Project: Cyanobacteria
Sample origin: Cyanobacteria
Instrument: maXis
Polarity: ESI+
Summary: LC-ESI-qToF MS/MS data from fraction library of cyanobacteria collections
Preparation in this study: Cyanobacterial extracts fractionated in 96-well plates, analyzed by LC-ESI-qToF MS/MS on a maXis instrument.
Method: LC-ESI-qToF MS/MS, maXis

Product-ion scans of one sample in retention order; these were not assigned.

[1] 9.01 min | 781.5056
243.083 35;
335.217 60;
336.222 34;
469.279 208;
551.287 36;
553.304 45;
603.103 53;
663.163 84;
779.483 75;
781.508 999

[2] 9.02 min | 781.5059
313.277 23;
335.220 75;
469.274 91;
470.281 31;
553.300 37;
664.164 27;
777.472 26;
778.491 26;
779.492 65;
781.508 999

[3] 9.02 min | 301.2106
110.108 95;
124.077 83;
131.125 86;
159.079 85;
239.246 90;
240.238 101;
257.250 146;
258.249 316;
276.259 201;
301.211 999

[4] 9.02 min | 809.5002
293.181 83;
335.182 151;
483.289 85;
553.267 372;
553.332 111;
647.488 95;
805.500 285;
806.499 131;
807.506 126;
809.503 999

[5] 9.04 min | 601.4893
320.248 34;
330.114 31;
333.203 23;
346.225 24;
460.311 32;
590.426 24;
598.414 27;
599.473 25;
599.914 24;
601.491 999

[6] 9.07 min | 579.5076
292.266 330;
293.267 109;
309.290 999;
310.295 226;
311.295 91;
515.456 381;
516.460 241;
547.485 934;
548.487 450;
579.509 873

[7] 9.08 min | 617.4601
109.066 97;
161.139 97;
209.077 159;
218.167 104;
275.131 124;
342.205 161;
387.316 106;
419.302 115;
615.423 999;
617.464 762

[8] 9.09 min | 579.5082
292.263 144;
309.292 165;
310.291 47;
509.384 49;
515.456 303;
516.464 86;
547.485 782;
548.488 339;
549.492 43;
579.511 999

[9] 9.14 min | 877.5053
543.292 159;
544.298 64;
749.426 106;
750.432 92;
789.449 62;
831.463 244;
832.466 185;
859.497 66;
860.496 68;
877.508 999

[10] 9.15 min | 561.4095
189.167 85;
263.123 89;
320.177 84;
332.265 80;
333.196 80;
335.207 79;
395.243 84;
399.252 95;
559.382 182;
561.408 999

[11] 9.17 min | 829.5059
315.104 200;
373.106 228;
415.146 165;
469.205 173;
519.298 173;
661.396 169;
662.394 167;
812.496 191;
827.493 165;
829.503 999

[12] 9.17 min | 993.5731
477.149 125;
479.158 96;
659.361 190;
660.371 130;
865.490 104;
866.473 93;
906.524 118;
947.532 285;
948.538 237;
993.581 999
